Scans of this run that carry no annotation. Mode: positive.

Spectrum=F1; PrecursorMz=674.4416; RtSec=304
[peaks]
89.058  8;
133.085  8;
171.137  100;
172.140  11;
177.110  5;
221.136  2;
303.216  3;
309.186  1;
357.280  2;
674.441  5
END

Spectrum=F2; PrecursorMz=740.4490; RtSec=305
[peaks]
171.137  5;
172.143  2;
595.329  3;
736.497  1;
740.449  100
END

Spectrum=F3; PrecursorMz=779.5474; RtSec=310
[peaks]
309.257  44;
325.251  37;
355.262  52;
371.257  80;
372.260  21;
373.272  59;
389.268  61;
390.272  15;
391.283  100;
392.287  23
END

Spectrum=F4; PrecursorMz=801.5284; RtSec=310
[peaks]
309.256  3;
373.273  4;
391.283  8;
408.309  4;
411.250  100;
412.254  27;
413.265  44;
414.268  11;
799.515  4;
801.530  4
END

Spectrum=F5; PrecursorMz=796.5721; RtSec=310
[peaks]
325.252  14;
371.258  35;
372.261  9;
373.273  9;
389.267  22;
391.284  15;
406.294  33;
411.250  100;
412.254  18;
413.264  16
END

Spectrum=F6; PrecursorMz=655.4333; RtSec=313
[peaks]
98.982  13;
147.115  12;
325.252  54;
326.257  14;
353.245  15;
371.258  100;
372.257  28;
389.268  45;
390.273  21;
655.440  14
END

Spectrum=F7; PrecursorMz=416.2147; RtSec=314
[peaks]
107.086  6;
119.084  100;
120.089  15;
129.053  6;
135.079  15;
136.084  2;
147.064  5;
147.115  2;
281.138  7;
381.318  3
END

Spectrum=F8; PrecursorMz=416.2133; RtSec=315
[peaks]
91.053  4;
111.042  4;
119.085  100;
120.088  14;
133.061  5;
135.079  26;
147.063  5;
161.129  3;
281.136  4;
399.321  6
END

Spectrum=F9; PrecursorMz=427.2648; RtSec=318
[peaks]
216.065  3;
254.249  7;
285.240  100;
286.245  13;
365.207  9;
408.248  14;
409.248  5;
425.255  7;
425.288  3;
427.263  13
END

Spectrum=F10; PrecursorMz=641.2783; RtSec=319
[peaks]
129.068  9;
171.113  9;
199.147  36;
519.247  8;
521.239  16;
579.284  11;
581.252  23;
582.268  12;
639.301  36;
641.278  100
END

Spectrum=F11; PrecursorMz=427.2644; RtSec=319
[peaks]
83.084  5;
109.100  4;
216.059  5;
254.248  9;
285.196  5;
285.243  100;
286.244  17;
365.206  6;
408.249  10;
425.272  5
END

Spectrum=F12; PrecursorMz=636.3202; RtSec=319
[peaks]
129.068  19;
145.105  20;
157.100  17;
160.118  17;
199.146  100;
257.190  27;
259.167  49;
319.187  20;
559.279  56;
579.288  19
END

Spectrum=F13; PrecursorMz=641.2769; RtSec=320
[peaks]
199.145  16;
399.210  6;
461.225  4;
519.261  5;
521.239  6;
579.279  7;
581.260  19;
582.257  5;
639.295  38;
641.279  100
END

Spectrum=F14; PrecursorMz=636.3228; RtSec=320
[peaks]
119.085  18;
129.071  18;
131.082  19;
143.084  29;
199.146  100;
200.146  23;
259.170  68;
557.284  19;
559.271  38;
579.267  31
END

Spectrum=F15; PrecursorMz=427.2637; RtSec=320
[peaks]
216.063  6;
254.243  14;
255.249  7;
285.241  100;
286.246  27;
365.208  6;
408.250  16;
425.201  5;
425.271  5;
427.264  9
END

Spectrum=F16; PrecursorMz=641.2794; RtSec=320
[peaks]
157.098  5;
185.149  5;
199.147  14;
519.263  4;
521.236  8;
579.278  15;
581.255  6;
582.263  12;
639.297  52;
641.280  100
END

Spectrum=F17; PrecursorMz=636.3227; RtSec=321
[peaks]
199.146  100;
257.191  19;
259.167  52;
317.207  16;
345.213  19;
497.275  19;
557.289  24;
558.302  14;
559.273  28;
560.273  30
END

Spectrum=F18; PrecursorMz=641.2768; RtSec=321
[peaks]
185.151  12;
199.146  49;
399.216  17;
459.236  22;
519.264  29;
579.277  16;
581.261  41;
582.257  25;
639.298  97;
641.279  100
END

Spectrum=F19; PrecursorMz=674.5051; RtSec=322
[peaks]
89.056  25;
175.129  19;
233.176  28;
241.177  19;
255.169  23;
257.185  20;
357.144  38;
359.142  22;
582.902  21;
674.513  100
END

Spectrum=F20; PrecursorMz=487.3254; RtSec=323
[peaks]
111.040  13;
173.129  19;
175.148  32;
215.175  17;
353.229  18;
419.179  20;
426.130  14;
444.142  22;
485.264  20;
487.321  100
END

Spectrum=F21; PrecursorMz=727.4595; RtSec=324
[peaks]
89.057  4;
323.257  4;
357.277  5;
415.281  100;
416.240  4;
416.285  27;
417.298  4;
433.294  14;
693.477  3;
725.338  5
END

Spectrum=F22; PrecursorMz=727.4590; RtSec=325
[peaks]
357.280  8;
358.283  4;
413.263  30;
414.275  7;
415.281  100;
416.284  23;
417.283  4;
433.291  18;
664.309  4;
725.336  8
END

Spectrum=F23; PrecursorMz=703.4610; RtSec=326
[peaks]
161.130  8;
337.252  20;
339.267  10;
355.260  77;
356.264  15;
357.278  100;
358.284  16;
373.272  63;
374.277  17;
375.285  11
END

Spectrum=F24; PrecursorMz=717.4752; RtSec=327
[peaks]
161.130  10;
171.139  18;
337.251  22;
355.262  89;
356.262  17;
357.277  100;
358.284  21;
373.274  61;
374.277  25;
375.285  14
END

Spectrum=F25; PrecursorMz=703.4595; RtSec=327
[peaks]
171.134  8;
319.240  8;
337.252  18;
338.256  8;
355.262  83;
356.259  18;
357.278  100;
358.283  17;
373.273  66;
374.277  17
END

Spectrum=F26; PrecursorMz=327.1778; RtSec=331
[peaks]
85.102  11;
91.054  18;
111.083  11;
119.087  13;
171.012  17;
185.028  16;
189.163  10;
199.038  10;
207.177  12;
327.178  100
END

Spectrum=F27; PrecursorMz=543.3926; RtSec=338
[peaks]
89.058  4;
133.085  4;
177.111  2;
199.168  100;
200.171  12;
201.172  1;
525.363  14;
526.365  5;
527.366  1;
543.393  8
END

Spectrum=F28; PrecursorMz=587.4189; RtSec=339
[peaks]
89.059  5;
133.084  4;
177.110  2;
199.168  100;
200.171  13;
201.174  1;
331.245  1;
569.389  14;
570.390  5;
587.418  11
END

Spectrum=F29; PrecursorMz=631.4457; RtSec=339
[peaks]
89.059  5;
133.084  6;
177.110  3;
199.168  100;
200.172  14;
201.173  1;
463.249  1;
613.415  11;
614.419  4;
631.445  16
END

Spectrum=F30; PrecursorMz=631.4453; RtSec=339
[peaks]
89.059  5;
133.085  5;
177.109  2;
199.168  100;
200.171  13;
331.250  1;
613.416  17;
614.419  6;
615.427  1;
631.445  22
END

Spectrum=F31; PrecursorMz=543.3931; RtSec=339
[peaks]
89.059  4;
133.085  4;
177.113  1;
199.168  100;
200.171  13;
201.176  1;
331.247  1;
525.362  15;
526.365  4;
543.392  7
END

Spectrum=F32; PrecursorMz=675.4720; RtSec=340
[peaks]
89.059  5;
133.085  7;
177.110  2;
199.168  100;
200.172  12;
243.194  1;
507.277  1;
657.444  9;
658.446  2;
675.471  17
END

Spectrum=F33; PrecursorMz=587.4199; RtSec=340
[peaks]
89.059  4;
133.085  6;
177.110  3;
199.168  100;
200.171  13;
201.175  1;
331.246  1;
569.391  19;
570.393  7;
587.419  15
END

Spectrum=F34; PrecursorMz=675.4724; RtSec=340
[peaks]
89.058  6;
133.084  6;
177.113  2;
199.168  100;
200.171  11;
507.276  1;
657.444  8;
658.444  3;
675.472  15
END

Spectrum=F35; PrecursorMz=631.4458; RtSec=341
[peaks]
89.058  5;
133.085  5;
177.112  2;
199.168  100;
200.172  10;
201.176  1;
463.251  1;
613.417  10;
614.420  3;
631.447  14
END

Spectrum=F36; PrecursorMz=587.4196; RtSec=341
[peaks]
89.059  5;
133.084  5;
177.108  2;
199.168  100;
200.172  12;
569.388  12;
570.392  4;
587.419  12
END

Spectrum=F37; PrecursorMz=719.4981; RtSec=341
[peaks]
89.060  4;
133.084  8;
177.114  3;
199.168  100;
200.171  12;
243.196  2;
551.303  2;
701.469  7;
702.480  2;
719.498  19
END

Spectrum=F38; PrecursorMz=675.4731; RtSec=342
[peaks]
87.044  2;
89.058  5;
133.085  5;
177.111  2;
199.168  100;
200.171  12;
349.180  1;
657.443  9;
658.442  3;
675.471  15
END

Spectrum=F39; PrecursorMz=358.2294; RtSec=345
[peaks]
81.070  16;
93.068  16;
95.085  26;
107.085  23;
108.086  8;
121.101  37;
177.162  100;
178.162  8;
237.180  14;
297.203  30
END

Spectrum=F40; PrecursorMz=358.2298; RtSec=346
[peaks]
79.053  19;
81.068  31;
93.067  17;
95.083  35;
107.084  27;
121.100  44;
135.115  41;
177.163  100;
178.167  36;
237.182  21
END

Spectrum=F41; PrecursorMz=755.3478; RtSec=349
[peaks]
157.099  11;
454.277  8;
455.241  8;
633.327  12;
635.311  12;
693.343  21;
694.359  13;
695.332  26;
753.366  93;
755.356  100
END

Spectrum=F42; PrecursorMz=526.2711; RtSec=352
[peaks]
147.114  22;
203.180  29;
345.203  55;
405.226  60;
463.262  21;
465.245  99;
466.248  29;
523.284  61;
524.293  33;
526.269  100
END

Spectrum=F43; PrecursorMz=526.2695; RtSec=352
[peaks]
133.098  13;
203.179  18;
345.204  41;
405.223  58;
406.229  21;
465.246  59;
466.247  17;
523.286  41;
524.294  31;
526.269  100
END

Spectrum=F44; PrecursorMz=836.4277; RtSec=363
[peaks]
129.067  21;
279.208  100;
339.228  32;
399.258  20;
759.389  26;
760.394  27;
779.386  21;
781.365  33;
834.522  23;
836.428  31
END

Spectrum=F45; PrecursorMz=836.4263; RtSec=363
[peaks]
197.130  20;
223.145  19;
279.211  100;
339.228  49;
399.249  18;
721.340  27;
759.375  43;
779.388  28;
781.363  38;
836.438  24
END

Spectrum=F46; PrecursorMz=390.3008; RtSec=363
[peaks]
113.095  10;
120.081  10;
133.106  12;
149.138  17;
165.161  11;
217.172  9;
227.195  10;
249.188  10;
354.279  17;
390.303  100
END

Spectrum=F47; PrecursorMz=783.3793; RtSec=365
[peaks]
171.137  12;
483.275  12;
661.356  12;
663.348  14;
721.376  26;
723.370  17;
779.387  20;
781.397  70;
781.478  14;
783.381  100
END

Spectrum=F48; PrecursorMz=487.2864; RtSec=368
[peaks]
85.105  3;
89.059  5;
95.082  3;
124.081  4;
133.080  3;
146.094  3;
227.199  5;
447.245  2;
485.304  18;
487.286  100
END

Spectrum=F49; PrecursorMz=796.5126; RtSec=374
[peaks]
89.059  2;
133.086  3;
227.200  3;
228.202  2;
595.328  3;
792.558  2;
793.481  7;
793.980  5;
794.484  3;
796.513  100
END

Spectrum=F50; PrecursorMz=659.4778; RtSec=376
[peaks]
89.059  6;
133.085  7;
177.111  4;
221.138  1;
227.200  100;
228.203  16;
463.252  2;
641.447  8;
642.450  3;
659.476  14
END

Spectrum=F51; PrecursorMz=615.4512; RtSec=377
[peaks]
89.059  5;
133.085  6;
177.111  3;
227.200  100;
228.203  16;
229.206  1;
419.223  1;
597.422  16;
598.424  6;
615.451  19
END

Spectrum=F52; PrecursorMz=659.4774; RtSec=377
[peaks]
89.059  6;
133.085  7;
177.111  2;
227.200  100;
228.203  16;
229.205  1;
463.252  1;
641.448  9;
642.451  3;
659.477  16
END

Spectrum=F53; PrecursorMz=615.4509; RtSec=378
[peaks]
89.059  5;
133.085  7;
177.111  3;
221.136  1;
227.200  100;
228.203  15;
229.207  2;
597.422  17;
598.424  6;
615.451  18
END

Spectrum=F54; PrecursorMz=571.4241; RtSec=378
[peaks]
89.059  4;
133.085  4;
177.111  2;
227.200  100;
228.203  16;
229.206  1;
553.395  14;
554.397  4;
571.424  8
END

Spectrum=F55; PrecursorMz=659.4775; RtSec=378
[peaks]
89.059  6;
133.085  7;
177.111  2;
227.200  100;
228.203  15;
229.206  2;
597.423  1;
641.448  8;
642.452  3;
659.478  15
END

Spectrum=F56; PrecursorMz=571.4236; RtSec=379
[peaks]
89.059  4;
133.085  4;
177.111  2;
227.200  100;
228.203  16;
229.205  1;
553.395  15;
554.398  4;
571.424  9
END

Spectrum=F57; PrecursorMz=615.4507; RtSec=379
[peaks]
89.059  4;
133.084  5;
177.112  2;
227.200  100;
228.203  15;
229.206  2;
419.225  1;
597.422  11;
598.425  4;
615.451  12
END

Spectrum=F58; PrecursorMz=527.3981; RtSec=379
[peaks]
89.058  3;
133.085  3;
177.111  2;
227.200  100;
228.203  17;
229.206  1;
509.368  14;
510.371  4;
527.399  5
END

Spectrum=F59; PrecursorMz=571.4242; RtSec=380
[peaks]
89.059  3;
133.085  4;
177.110  2;
227.200  100;
228.203  15;
229.206  1;
553.395  12;
554.398  5;
571.425  9
END

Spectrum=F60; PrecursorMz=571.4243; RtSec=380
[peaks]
89.059  4;
133.085  4;
177.111  2;
227.200  100;
228.203  17;
229.205  1;
553.395  14;
554.398  4;
571.425  8
END

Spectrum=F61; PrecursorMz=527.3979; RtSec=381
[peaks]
89.058  3;
133.084  3;
177.111  2;
227.200  100;
228.203  15;
229.204  2;
509.368  15;
510.371  4;
511.375  1;
527.397  5
END

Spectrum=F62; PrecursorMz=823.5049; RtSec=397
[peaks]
227.200  15;
228.201  6;
583.324  8;
643.346  6;
703.368  9;
763.397  12;
819.546  6;
820.529  7;
821.518  17;
823.508  100
END

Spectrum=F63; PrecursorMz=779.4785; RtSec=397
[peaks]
133.087  4;
177.113  4;
227.201  10;
228.205  7;
325.271  3;
775.505  7;
776.479  6;
776.531  4;
777.500  14;
779.477  100
END

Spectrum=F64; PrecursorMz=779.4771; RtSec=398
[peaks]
177.109  3;
227.199  10;
228.204  4;
325.274  3;
723.396  4;
775.487  4;
775.525  6;
776.496  6;
777.500  12;
779.478  100
END

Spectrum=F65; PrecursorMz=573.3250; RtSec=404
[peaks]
89.059  10;
133.085  8;
177.112  4;
255.230  25;
443.297  6;
499.329  7;
501.300  11;
502.308  5;
571.334  4;
573.324  100
END

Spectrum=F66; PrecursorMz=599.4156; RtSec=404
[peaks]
89.060  3;
133.084  2;
205.105  2;
227.199  100;
228.201  11;
229.203  2;
255.232  3;
299.256  5;
581.384  1;
599.419  12
END

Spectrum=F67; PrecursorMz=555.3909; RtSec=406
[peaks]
89.059  3;
133.084  3;
227.199  100;
228.203  11;
255.232  11;
257.223  3;
509.370  2;
552.862  2;
553.301  9;
555.387  16
END

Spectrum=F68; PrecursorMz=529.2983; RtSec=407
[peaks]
89.059  7;
133.084  6;
177.114  4;
221.144  4;
255.232  43;
256.235  8;
457.277  18;
458.276  6;
522.339  5;
529.298  100
END

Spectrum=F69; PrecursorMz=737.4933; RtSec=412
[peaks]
507.278  1;
735.488  100;
737.494  11
END

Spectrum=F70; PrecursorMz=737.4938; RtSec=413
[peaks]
507.277  1;
735.488  100;
737.494  11
END

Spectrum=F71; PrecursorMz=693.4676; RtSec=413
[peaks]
463.252  1;
691.462  100;
693.467  10
END

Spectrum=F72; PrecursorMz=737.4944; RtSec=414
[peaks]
735.488  100;
737.494  10
END

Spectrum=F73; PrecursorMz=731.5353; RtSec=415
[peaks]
89.059  6;
133.085  5;
177.111  2;
255.231  100;
256.234  19;
257.237  2;
507.275  1;
713.507  5;
714.513  2;
731.534  17
END

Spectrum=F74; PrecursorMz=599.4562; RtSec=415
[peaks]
89.059  4;
133.085  4;
177.111  2;
255.231  100;
256.234  18;
257.237  2;
581.425  12;
582.430  3;
599.454  10
END

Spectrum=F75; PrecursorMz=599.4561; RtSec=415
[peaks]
89.059  3;
133.084  3;
177.111  3;
255.231  100;
256.235  18;
257.239  2;
581.426  19;
582.428  6;
583.432  1;
599.457  16
END

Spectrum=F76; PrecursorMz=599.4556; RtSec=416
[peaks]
89.059  3;
133.085  4;
177.111  2;
255.231  100;
256.234  18;
257.238  2;
581.426  18;
582.429  6;
583.431  2;
599.454  15
END

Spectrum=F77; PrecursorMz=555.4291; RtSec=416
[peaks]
89.058  2;
133.084  2;
177.113  1;
255.231  100;
256.234  18;
257.236  2;
331.172  1;
537.398  13;
538.402  5;
555.428  7
END

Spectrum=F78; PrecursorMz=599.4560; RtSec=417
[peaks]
89.059  3;
133.085  4;
177.111  2;
255.231  100;
256.234  18;
257.236  2;
581.426  19;
582.430  6;
583.432  1;
599.456  15
END

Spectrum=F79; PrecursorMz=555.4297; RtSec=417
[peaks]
89.058  2;
133.084  3;
177.111  1;
255.231  100;
256.235  16;
257.237  2;
537.400  14;
538.403  4;
555.428  6
END

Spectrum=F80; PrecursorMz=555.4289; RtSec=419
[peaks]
89.058  3;
133.085  3;
177.111  1;
255.231  100;
256.234  18;
257.236  1;
537.399  14;
538.405  4;
539.404  1;
555.429  6
END

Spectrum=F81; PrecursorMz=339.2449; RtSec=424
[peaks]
84.895  7;
123.117  7;
195.144  5;
259.141  5;
274.177  8;
280.240  5;
281.241  5;
320.257  5;
337.250  9;
339.249  100
END

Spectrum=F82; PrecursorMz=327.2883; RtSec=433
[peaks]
86.095  54;
95.087  39;
97.104  100;
109.098  51;
111.114  48;
119.084  57;
207.208  69;
210.158  39;
213.145  43;
259.198  39
END

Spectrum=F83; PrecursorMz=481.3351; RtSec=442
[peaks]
87.043  3;
89.058  15;
95.085  4;
133.084  29;
155.099  4;
177.111  15;
283.262  100;
284.265  19;
285.269  5;
479.333  23
END

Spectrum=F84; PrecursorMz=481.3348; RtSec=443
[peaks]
89.058  18;
95.083  4;
133.085  16;
177.110  13;
221.134  3;
239.238  4;
283.178  3;
283.262  100;
284.267  22;
479.337  12
END

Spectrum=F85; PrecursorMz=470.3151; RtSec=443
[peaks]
85.099  4;
89.060  7;
95.084  4;
133.083  9;
239.235  6;
283.262  100;
284.266  18;
313.207  4;
468.366  4;
470.314  19
END

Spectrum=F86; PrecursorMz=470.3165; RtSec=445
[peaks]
89.056  5;
123.114  4;
133.086  4;
134.088  4;
166.090  5;
205.096  4;
283.203  3;
283.262  100;
284.266  14;
470.321  7
END

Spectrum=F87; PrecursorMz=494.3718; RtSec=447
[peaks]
89.058  32;
149.131  10;
171.135  12;
177.108  11;
255.232  100;
256.231  15;
283.259  20;
284.271  18;
309.276  24;
494.375  16
END

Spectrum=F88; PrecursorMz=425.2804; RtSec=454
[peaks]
95.084  5;
131.083  4;
165.091  5;
213.168  10;
227.204  4;
231.085  4;
283.264  8;
309.280  4;
337.293  4;
425.286  100
END

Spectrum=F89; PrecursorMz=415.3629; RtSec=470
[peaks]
107.084  12;
151.073  98;
152.081  22;
191.106  29;
233.225  9;
239.232  12;
255.211  15;
273.215  24;
309.276  100;
310.275  9
END

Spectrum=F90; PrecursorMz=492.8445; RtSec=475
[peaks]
89.059  11;
124.077  3;
133.084  16;
155.098  5;
171.139  5;
177.110  6;
267.269  3;
297.277  10;
311.294  100;
312.296  21
END

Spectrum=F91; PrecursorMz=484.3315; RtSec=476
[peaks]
85.099  4;
89.059  6;
133.084  8;
144.076  6;
166.090  6;
311.294  100;
312.297  25;
313.299  4;
481.348  5;
482.412  4
END

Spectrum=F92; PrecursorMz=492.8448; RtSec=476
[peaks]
81.068  4;
89.059  22;
133.085  15;
171.136  5;
177.111  13;
221.133  3;
227.196  3;
297.282  6;
311.293  100;
312.296  21
END

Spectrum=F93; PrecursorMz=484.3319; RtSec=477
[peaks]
117.089  4;
133.086  5;
144.078  4;
166.090  7;
177.110  4;
210.117  4;
267.273  7;
311.294  100;
312.298  23;
481.351  6
END

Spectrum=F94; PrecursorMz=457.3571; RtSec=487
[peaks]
81.081  9;
125.104  15;
173.111  10;
179.115  11;
311.296  100;
312.298  15;
331.311  13;
455.324  9;
455.395  14;
457.354  60
END

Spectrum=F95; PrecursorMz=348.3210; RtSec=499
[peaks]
143.085  100;
183.175  67
END

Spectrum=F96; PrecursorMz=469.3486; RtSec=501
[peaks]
83.084  9;
87.045  9;
89.061  8;
133.084  12;
291.302  14;
341.277  9;
412.341  9;
466.308  12;
466.528  14;
469.352  100
END

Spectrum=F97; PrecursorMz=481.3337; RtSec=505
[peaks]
87.041  86;
219.208  83;
299.280  91;
313.269  100;
331.036  97;
372.113  83;
419.358  91;
444.369  80;
475.750  91;
478.368  97
END

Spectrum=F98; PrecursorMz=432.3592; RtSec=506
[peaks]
85.102  7;
98.983  53;
109.101  13;
151.074  12;
164.081  12;
178.999  9;
189.092  13;
190.094  9;
191.105  100;
432.359  80
END

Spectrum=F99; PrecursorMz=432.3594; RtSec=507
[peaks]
81.069  18;
98.983  75;
109.097  21;
151.073  23;
164.082  37;
191.105  100;
247.010  14;
325.313  18;
430.365  13;
432.357  84
END

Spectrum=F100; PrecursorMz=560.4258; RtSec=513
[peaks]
115.111  17;
117.090  22;
173.154  15;
175.131  21;
233.171  7;
283.259  7;
291.215  7;
311.294  29;
557.436  100;
558.444  48
END

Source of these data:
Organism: Homo sapiens
Acquired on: maXis
Study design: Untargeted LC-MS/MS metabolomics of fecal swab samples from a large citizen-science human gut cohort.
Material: feces
Extract: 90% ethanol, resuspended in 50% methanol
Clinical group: healthy
Data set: AmericanGut3K dataset
